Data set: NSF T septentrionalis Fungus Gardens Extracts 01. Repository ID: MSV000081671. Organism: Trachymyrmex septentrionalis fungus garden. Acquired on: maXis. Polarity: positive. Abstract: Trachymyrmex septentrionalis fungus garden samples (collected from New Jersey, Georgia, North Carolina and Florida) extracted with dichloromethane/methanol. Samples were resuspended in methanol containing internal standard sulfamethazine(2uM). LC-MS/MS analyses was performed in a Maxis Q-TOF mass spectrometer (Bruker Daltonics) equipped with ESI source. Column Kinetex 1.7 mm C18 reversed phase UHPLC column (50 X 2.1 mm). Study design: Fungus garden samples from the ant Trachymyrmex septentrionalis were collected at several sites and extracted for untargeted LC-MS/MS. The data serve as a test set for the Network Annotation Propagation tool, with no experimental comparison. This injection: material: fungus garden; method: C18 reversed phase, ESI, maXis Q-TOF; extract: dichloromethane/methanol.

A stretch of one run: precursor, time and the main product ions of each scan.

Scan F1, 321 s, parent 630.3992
198.221:1.00
199.225:0.11
200.229:0.01
201.098:0.01
244.228:0.34
245.229:0.07
246.233:0.01
267.125:0.04
387.179:0.01
409.159:0.03

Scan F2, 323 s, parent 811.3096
295.122:0.02
345.003:0.02
395.029:0.02
409.159:0.31
410.163:0.10
425.137:1.00
426.142:0.20
427.140:0.10
428.134:0.02
511.106:0.02

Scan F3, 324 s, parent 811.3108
409.162:0.26
410.167:0.10
422.260:0.09
423.266:0.09
425.136:1.00
426.136:0.25
427.139:0.08
432.183:0.05
509.232:0.04
514.948:0.04

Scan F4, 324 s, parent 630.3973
198.223:0.61
210.143:0.39
309.204:0.22
355.170:0.22
409.163:1.00
410.160:0.28
434.228:0.22
491.145:0.21
550.163:0.27
627.276:0.54

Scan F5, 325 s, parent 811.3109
409.162:0.44
410.167:0.20
422.262:0.09
422.292:0.12
423.138:0.14
425.137:1.00
426.137:0.29
427.152:0.14
429.276:0.14
507.842:0.09

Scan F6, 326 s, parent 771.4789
261.139:0.16
316.288:0.12
349.283:0.23
367.297:0.79
368.306:0.12
385.306:1.00
386.305:0.20
387.726:0.15
409.158:0.23
411.186:0.12

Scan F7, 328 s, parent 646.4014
231.167:0.33
242.173:1.00
256.127:0.81
293.185:0.83
311.199:0.60
362.207:0.70
380.218:0.63
398.236:0.51
409.164:0.43
416.238:0.32

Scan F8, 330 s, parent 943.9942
265.188:0.12
332.092:0.18
403.335:0.13
421.344:0.37
422.356:0.18
423.369:0.17
439.359:1.00
440.356:0.18
597.383:0.13
731.225:0.12

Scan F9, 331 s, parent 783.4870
229.154:0.40
264.195:0.50
333.218:0.32
402.240:0.49
420.250:0.80
433.262:0.39
438.258:0.32
502.287:0.41
520.306:0.42
783.489:1.00

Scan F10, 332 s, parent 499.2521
184.077:0.13
192.017:0.09
207.083:0.10
219.109:0.09
253.099:0.19
264.140:0.11
277.089:0.16
291.148:0.15
332.181:0.11
499.248:1.00

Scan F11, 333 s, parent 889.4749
293.134:0.19
352.284:0.19
387.321:0.68
529.346:0.17
547.355:0.34
548.372:0.15
565.367:1.00
566.365:0.38
725.061:0.15
787.721:0.16

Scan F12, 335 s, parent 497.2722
186.110:0.04
270.143:0.04
336.118:0.04
336.935:0.04
353.201:0.04
353.674:0.04
357.136:0.04
369.228:0.04
371.045:0.04
497.270:1.00

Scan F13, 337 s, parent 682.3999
210.173:0.06
373.412:0.05
478.840:0.05
516.274:0.06
554.729:0.07
569.320:0.20
570.310:0.12
664.389:0.14
680.380:0.06
682.404:1.00

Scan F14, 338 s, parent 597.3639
336.268:1.00
337.275:0.14
363.279:0.14
391.273:0.81
392.270:0.23
464.331:0.27
465.331:0.18
479.290:0.25
492.319:0.43
493.323:0.17

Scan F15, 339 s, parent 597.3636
334.250:0.25
336.267:1.00
337.271:0.34
374.244:0.14
391.275:0.84
392.277:0.33
464.325:0.30
479.291:0.19
492.325:0.48
493.327:0.14

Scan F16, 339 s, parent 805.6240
340.278:0.02
349.284:0.05
367.290:0.04
385.305:0.31
386.307:0.08
387.313:0.02
403.316:1.00
404.320:0.21
405.324:0.02
425.301:0.01

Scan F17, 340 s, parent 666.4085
194.009:0.45
231.168:0.36
262.182:0.71
280.188:0.90
331.197:0.74
349.211:0.45
390.232:0.51
418.236:1.00
419.235:0.34
436.240:0.63

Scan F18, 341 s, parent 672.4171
217.153:0.19
254.211:0.29
256.127:0.34
264.195:0.31
282.206:0.83
333.220:1.00
351.226:0.47
352.222:0.19
420.252:0.64
438.265:0.56

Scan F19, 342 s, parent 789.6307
351.136:0.10
351.300:0.29
369.308:0.58
370.313:0.15
385.307:0.17
387.321:1.00
388.326:0.20
403.318:0.65
404.319:0.15
581.362:0.13

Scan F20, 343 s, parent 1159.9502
351.300:0.02
369.312:0.10
370.314:0.03
387.321:1.00
388.325:0.23
389.328:0.02

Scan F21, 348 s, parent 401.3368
237.216:0.15
254.247:0.22
286.201:0.40
320.294:0.20
331.133:0.16
347.303:0.15
365.322:0.23
383.324:1.00
384.302:0.16
384.334:0.31

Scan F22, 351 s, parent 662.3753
231.170:0.36
256.129:0.73
258.147:0.92
276.162:0.66
317.184:0.36
327.170:0.49
345.180:0.40
396.189:0.40
414.202:1.00
432.217:0.70

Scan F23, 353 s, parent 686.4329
231.170:0.26
254.211:0.28
256.130:0.37
264.197:0.32
282.206:1.00
333.219:0.28
351.227:0.48
402.235:0.18
420.250:0.52
438.258:0.31

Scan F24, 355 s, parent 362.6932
259.137:0.53
260.091:0.59
278.141:0.44
284.206:0.52
297.147:0.60
322.677:0.55
340.680:0.48
348.107:0.82
350.177:1.00
354.184:0.50

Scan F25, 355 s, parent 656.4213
238.180:1.00
239.183:0.16
264.197:0.35
270.146:0.13
307.201:0.45
325.209:0.10
333.220:0.19
376.226:0.29
394.230:0.26
402.238:0.15

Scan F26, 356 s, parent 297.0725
169.971:0.06
194.983:0.08
198.220:0.07
211.085:0.10
214.996:0.55
215.983:0.11
268.262:1.00
269.266:0.10
273.083:0.08
282.282:0.25

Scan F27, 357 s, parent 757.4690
231.171:0.57
238.180:0.45
256.129:1.00
274.139:0.45
394.236:0.71
405.233:0.85
412.244:0.60
493.300:0.78
511.313:0.75
642.409:0.45

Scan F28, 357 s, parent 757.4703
231.169:0.71
238.183:0.61
256.129:1.00
394.235:0.97
405.238:0.75
412.245:0.77
493.302:0.92
642.407:0.78
754.398:0.99
757.471:0.62

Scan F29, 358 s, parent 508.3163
334.249:0.05
348.268:1.00
349.273:0.25
360.273:0.06
361.273:0.04
374.250:0.05
375.277:0.15
377.292:0.07
386.244:0.05
491.292:0.18

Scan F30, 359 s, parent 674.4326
254.177:1.00
256.191:0.76
270.147:0.60
284.221:0.54
323.200:0.31
335.232:0.33
341.208:0.67
353.244:0.34
410.229:0.48
428.241:0.30

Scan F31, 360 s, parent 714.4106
262.180:0.69
274.133:0.36
280.192:0.34
318.199:0.33
400.220:0.35
413.335:0.50
418.236:1.00
436.251:0.53
682.364:0.44
712.386:0.31

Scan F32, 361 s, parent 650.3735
325.278:0.04
424.203:0.07
491.287:0.03
519.288:0.04
537.286:0.22
538.292:0.07
588.338:0.03
606.347:0.03
632.358:0.03
650.372:1.00

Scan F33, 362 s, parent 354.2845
231.060:0.23
287.129:0.33
310.169:0.30
312.187:0.25
319.170:0.93
320.169:0.22
333.188:0.22
337.125:0.25
337.179:1.00
349.179:0.57

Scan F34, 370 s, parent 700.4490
256.128:0.49
268.228:0.58
278.215:0.50
282.209:1.00
296.223:0.67
347.231:0.49
365.241:0.64
434.265:0.69
452.274:0.42
698.375:0.59

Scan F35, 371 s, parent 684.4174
231.170:0.27
256.130:0.44
256.227:0.25
266.210:0.28
280.191:0.27
284.222:1.00
335.233:0.44
353.244:0.32
422.266:0.44
440.273:0.43

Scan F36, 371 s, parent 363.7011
337.174:1.00
338.688:0.58
339.189:0.63
341.697:0.57
347.688:0.56
348.107:0.67
349.198:0.55
352.188:0.58
356.141:0.58
363.701:0.96

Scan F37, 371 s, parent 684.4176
231.173:0.21
256.130:0.57
256.226:0.28
266.209:0.27
280.189:0.33
284.221:1.00
335.230:0.49
353.240:0.29
422.265:0.68
440.277:0.27

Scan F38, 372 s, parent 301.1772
194.103:0.17
202.033:0.11
204.143:0.13
241.050:0.14
248.129:0.12
251.172:0.11
259.160:0.13
282.316:1.00
283.322:0.31
285.051:0.13

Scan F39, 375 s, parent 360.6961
179.046:0.17
187.147:0.16
238.137:0.22
302.201:0.15
305.175:0.17
306.665:0.22
324.180:0.16
337.186:0.16
344.333:0.17
360.697:1.00

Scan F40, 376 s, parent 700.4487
231.171:0.27
256.130:0.30
296.221:1.00
297.225:0.25
347.233:0.47
365.244:0.49
416.256:0.26
434.263:0.64
435.268:0.22
452.275:0.42

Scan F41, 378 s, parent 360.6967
171.073:0.69
199.154:0.74
231.073:0.75
249.783:0.73
254.079:0.69
266.156:0.66
268.161:0.88
334.184:0.85
338.198:0.99
351.696:1.00

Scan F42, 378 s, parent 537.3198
239.238:0.06
280.264:0.08
308.258:1.00
308.310:0.04
309.260:0.19
326.122:0.05
326.268:0.06
350.156:0.05
413.301:0.22
414.302:0.04

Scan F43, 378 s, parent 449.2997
199.123:0.21
225.104:0.15
242.129:0.27
268.108:0.35
308.294:1.00
309.297:0.15
324.206:0.80
325.207:0.15
350.186:0.68
351.187:0.17

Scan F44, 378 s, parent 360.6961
187.057:0.55
214.077:0.83
236.141:0.59
266.150:0.78
286.707:0.62
296.101:0.58
313.682:0.58
316.699:0.56
351.199:1.00
352.690:0.58

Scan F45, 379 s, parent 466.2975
199.125:0.07
242.131:0.24
268.107:0.10
324.206:1.00
325.209:0.15
325.273:0.65
326.280:0.09
350.183:0.52
351.191:0.12
367.213:0.18

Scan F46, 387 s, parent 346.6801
238.179:0.33
259.143:0.55
297.149:0.70
319.172:0.51
324.185:0.39
330.313:0.32
332.173:0.32
337.179:0.34
341.173:0.32
346.680:1.00

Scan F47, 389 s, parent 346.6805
245.143:0.55
259.136:0.60
263.211:0.60
274.146:0.75
297.149:0.69
319.167:0.62
323.682:0.88
330.314:1.00
337.177:0.89
346.676:0.60

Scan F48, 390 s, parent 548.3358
179.036:0.06
217.029:0.12
234.054:0.10
239.237:0.07
256.264:1.00
257.264:0.18
298.278:0.08
308.255:0.05
371.260:0.05
388.281:0.05

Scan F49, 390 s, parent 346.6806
235.123:0.41
260.143:0.34
274.147:0.80
308.670:0.38
319.170:0.66
330.317:0.86
337.172:0.80
337.672:0.54
338.173:0.39
346.683:1.00

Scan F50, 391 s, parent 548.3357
179.037:0.08
219.043:0.07
239.237:0.08
256.263:1.00
257.268:0.12
298.274:0.13
308.257:0.07
312.232:0.06
371.265:0.09
388.288:0.08

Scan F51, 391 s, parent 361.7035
276.173:0.66
300.229:0.92
304.669:0.72
321.181:0.71
339.195:1.00
344.328:0.66
346.685:0.55
357.208:0.67
359.229:0.89
361.702:0.78

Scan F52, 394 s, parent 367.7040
231.064:0.39
258.148:0.31
273.152:0.28
291.248:0.29
305.256:0.30
310.674:0.41
347.207:0.28
352.698:0.32
365.206:0.44
367.704:1.00

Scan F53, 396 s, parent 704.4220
245.186:0.50
270.145:0.76
284.222:0.96
286.181:0.97
304.192:0.51
355.203:0.48
424.222:0.64
440.273:0.48
442.233:1.00
460.243:0.54

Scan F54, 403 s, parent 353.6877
228.067:0.34
244.130:0.42
259.132:0.30
265.138:0.31
274.146:0.32
297.146:0.71
305.134:0.49
319.172:0.39
321.683:0.30
353.687:1.00

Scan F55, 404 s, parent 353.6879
225.107:0.54
247.118:0.34
259.138:0.63
297.157:0.66
306.154:0.35
319.172:0.48
337.178:0.38
344.680:0.81
345.188:0.40
353.690:1.00

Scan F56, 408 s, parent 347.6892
170.991:0.80
193.077:0.98
238.140:0.99
244.126:1.00
251.141:0.93
260.887:0.84
291.202:0.75
309.682:0.80
341.196:0.98
347.688:0.93

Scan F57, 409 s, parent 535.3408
171.076:0.21
179.040:0.13
204.036:0.08
239.236:0.09
256.263:1.00
257.267:0.20
298.273:0.19
299.281:0.06
409.309:0.06
441.273:0.08

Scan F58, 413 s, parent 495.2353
248.121:0.23
264.232:0.36
267.087:0.20
282.245:0.17
285.102:0.32
353.304:1.00
354.308:0.18
413.150:0.45
414.149:0.18
495.231:0.24

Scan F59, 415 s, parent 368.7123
274.282:0.23
293.256:0.33
303.151:0.23
303.179:0.35
323.150:0.26
350.341:0.69
351.338:0.48
352.348:0.31
353.722:0.25
368.713:1.00

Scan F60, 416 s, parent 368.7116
304.164:0.24
311.682:0.32
312.167:0.27
335.143:0.36
350.344:1.00
351.342:0.46
353.709:0.28
360.696:0.93
367.198:0.24
368.715:0.62

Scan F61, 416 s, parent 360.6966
251.135:0.36
281.149:0.71
289.159:0.27
304.159:0.37
319.174:0.18
320.147:0.19
331.166:0.17
338.196:0.20
353.690:0.36
360.695:1.00

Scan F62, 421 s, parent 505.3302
174.020:0.07
191.054:0.08
232.065:0.09
239.241:0.12
240.241:0.09
256.262:1.00
257.266:0.26
272.135:0.06
298.280:0.13
429.282:0.12

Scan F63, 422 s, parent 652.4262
210.123:0.27
212.099:0.60
222.089:0.32
240.093:0.26
250.217:0.24
278.210:0.52
394.270:1.00
395.274:0.26
404.253:0.98
422.263:0.52

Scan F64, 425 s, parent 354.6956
199.114:0.48
213.088:0.38
275.147:0.48
321.180:0.50
330.684:0.42
333.185:0.47
336.322:1.00
339.190:0.73
340.194:0.49
345.694:0.53

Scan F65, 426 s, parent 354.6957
235.135:0.46
240.195:0.72
268.091:0.62
269.114:0.66
275.168:0.44
321.181:0.45
335.202:0.46
335.279:0.45
336.319:1.00
339.200:0.52

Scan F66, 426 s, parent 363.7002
167.016:0.21
240.194:0.37
275.145:0.38
278.163:0.23
279.086:0.26
284.161:0.22
339.197:0.28
347.205:0.22
354.700:1.00
355.200:0.67

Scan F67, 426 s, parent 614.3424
211.133:1.00
212.139:0.22
229.144:0.77
243.114:0.19
269.092:0.75
305.116:0.21
317.134:0.18
351.177:0.18
361.117:0.60
479.218:0.48

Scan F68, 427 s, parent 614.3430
211.134:1.00
229.142:0.82
269.094:0.69
305.117:0.23
353.147:0.25
361.116:0.45
362.121:0.25
369.181:0.31
479.211:0.43
480.222:0.21

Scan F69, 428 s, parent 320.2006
171.060:0.14
180.070:1.00
212.162:0.10
217.227:0.12
226.256:0.11
239.061:0.10
267.289:0.11
273.080:0.10
287.141:0.20
318.314:0.23

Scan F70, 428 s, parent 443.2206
184.044:0.34
198.056:0.08
210.058:0.87
228.068:1.00
229.072:0.10
256.062:0.09
331.144:0.09
382.205:0.85
383.209:0.21
384.206:0.08

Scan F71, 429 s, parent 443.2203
184.044:0.23
210.058:0.93
228.068:0.75
229.071:0.19
254.169:0.21
272.061:0.13
312.129:0.13
382.204:1.00
383.207:0.21
384.198:0.14

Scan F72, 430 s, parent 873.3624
404.186:0.33
405.187:0.10
406.187:0.02
448.176:1.00
449.179:0.19
450.176:0.07
451.180:0.01

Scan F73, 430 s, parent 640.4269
231.170:0.27
244.130:0.27
266.210:0.70
284.223:0.24
325.247:0.39
353.243:0.36
392.253:0.45
410.262:1.00
427.285:0.27
481.341:0.45

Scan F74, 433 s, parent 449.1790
173.138:0.05
185.132:0.04
232.040:0.04
233.046:0.04
282.316:0.06
299.343:0.11
404.186:1.00
405.190:0.29
406.191:0.06
449.183:0.21

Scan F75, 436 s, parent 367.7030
288.164:0.19
310.675:0.19
311.160:0.20
328.693:0.23
343.691:0.32
347.202:0.20
358.694:0.27
359.199:0.23
365.210:0.44
367.702:1.00

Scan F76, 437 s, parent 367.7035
273.156:0.52
279.150:0.41
288.161:0.37
310.677:0.31
312.173:0.29
321.680:0.37
347.198:0.58
359.206:0.50
361.704:0.40
367.703:1.00

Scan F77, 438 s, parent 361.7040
173.131:0.44
233.156:1.00
255.218:0.59
263.088:0.21
276.154:0.29
296.159:0.29
304.674:0.35
321.125:0.29
339.186:0.20
361.702:0.46

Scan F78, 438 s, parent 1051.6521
684.451:0.12
703.427:0.58
703.928:0.35
704.425:0.19
709.425:1.00
709.927:0.90
710.426:0.41
710.926:0.08
711.432:0.09
722.395:0.12

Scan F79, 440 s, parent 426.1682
219.004:0.28
234.015:0.89
247.000:0.54
262.010:0.95
299.066:0.35
301.089:0.22
316.091:0.32
329.086:0.20
344.089:1.00
345.090:0.27

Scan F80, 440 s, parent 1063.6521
696.451:0.07
715.426:1.00
715.926:0.88
716.428:0.42
716.930:0.11
717.421:0.07
717.920:0.06
718.431:0.11
734.401:0.14
738.373:0.04

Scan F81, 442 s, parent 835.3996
238.107:0.01
283.262:0.01
351.290:0.01
396.240:0.01
493.831:0.01
633.430:0.01
695.361:0.01
718.438:0.03
719.449:0.01
835.398:1.00

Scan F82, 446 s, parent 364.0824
167.998:0.11
183.078:0.11
194.015:0.14
236.200:0.56
237.201:0.12
260.020:1.00
283.266:0.18
286.036:0.64
341.323:0.13
364.085:0.69

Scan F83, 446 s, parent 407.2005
214.097:0.22
239.152:0.51
251.104:0.66
303.139:1.00
312.672:0.23
317.198:0.35
330.154:0.23
331.155:0.21
337.240:0.18
362.356:0.20

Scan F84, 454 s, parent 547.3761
216.069:0.09
233.094:0.10
239.235:0.05
256.262:1.00
257.264:0.17
280.260:0.04
283.261:0.05
298.272:0.14
312.238:0.07
388.284:0.06

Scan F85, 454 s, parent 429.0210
167.993:0.13
168.995:0.01
169.986:0.04
218.187:0.01
234.042:0.09
235.047:0.02
244.024:0.01
262.035:1.00
263.038:0.13
264.030:0.06

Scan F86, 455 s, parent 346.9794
179.995:1.00
181.989:0.12
199.141:0.09
215.178:0.04
231.115:0.05
286.175:0.09
299.258:0.05
344.330:0.04

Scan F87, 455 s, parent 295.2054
194.070:0.13
199.969:0.17
201.122:0.15
223.133:0.11
234.243:0.07
239.143:1.00
240.132:0.14
243.207:0.18
280.165:0.14
282.310:0.18

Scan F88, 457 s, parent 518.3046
187.128:0.10
188.147:0.20
189.145:0.16
228.100:0.25
287.144:0.11
310.178:0.73
311.186:0.34
391.205:0.10
414.241:1.00
415.247:0.24

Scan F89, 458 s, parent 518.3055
188.144:0.45
228.104:0.12
287.141:0.07
310.178:0.39
311.180:0.08
368.712:0.09
391.205:0.12
412.263:0.07
414.243:1.00
415.243:0.21

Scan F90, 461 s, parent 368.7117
250.244:0.05
268.161:0.06
293.262:0.06
306.685:0.07
311.678:0.08
324.224:0.06
331.696:0.07
349.217:0.08
366.240:1.00
368.712:0.16

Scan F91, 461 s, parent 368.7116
222.098:0.09
232.106:0.07
324.325:0.10
341.216:0.08
345.719:0.09
348.734:0.08
359.709:0.12
360.722:0.08
366.241:1.00
368.711:0.24

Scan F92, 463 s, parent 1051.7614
256.128:0.30
274.138:0.25
405.235:1.00
468.307:0.34
549.362:0.33
567.375:0.22
568.375:0.28
680.463:0.36
681.452:0.29
698.471:0.52

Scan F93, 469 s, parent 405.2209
207.082:0.06
220.087:0.03
221.092:0.03
222.101:0.05
223.107:0.04
231.092:0.05
249.128:1.00
250.131:0.16
327.174:1.00
328.179:0.21

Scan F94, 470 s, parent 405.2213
209.092:0.05
221.100:0.05
222.102:0.06
249.129:0.85
249.179:0.05
250.131:0.22
302.072:0.04
327.174:1.00
328.174:0.29
329.183:0.08

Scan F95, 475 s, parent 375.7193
183.108:0.18
273.174:0.20
280.115:0.24
296.237:0.18
301.181:0.21
304.204:0.20
319.186:0.17
355.189:0.18
369.173:0.24
375.722:1.00

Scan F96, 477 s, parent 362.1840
207.083:0.21
233.160:0.16
248.121:0.25
257.118:0.45
268.298:0.43
285.099:0.54
298.164:0.40
303.111:0.33
360.360:0.46
362.184:1.00

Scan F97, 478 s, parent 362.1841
239.141:0.28
248.109:0.36
257.127:0.19
283.265:0.24
284.262:0.21
285.096:0.58
298.160:0.26
298.672:0.19
360.356:0.59
362.183:1.00

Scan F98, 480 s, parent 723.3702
283.270:0.09
311.294:0.73
312.295:0.14
313.302:0.08
421.240:0.08
537.485:0.07
552.496:0.09
720.445:0.14
721.446:0.07
723.370:1.00

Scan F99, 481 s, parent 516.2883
283.263:0.04
329.140:0.03
330.158:0.03
356.170:0.03
416.184:0.03
434.210:1.00
435.216:0.21
437.228:0.03
455.300:0.03
516.287:0.17

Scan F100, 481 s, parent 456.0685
179.995:0.25
191.994:0.18
207.004:1.00
208.009:0.13
255.095:0.32
256.101:0.12
272.056:0.28
289.083:0.82
290.085:0.23
291.083:0.09
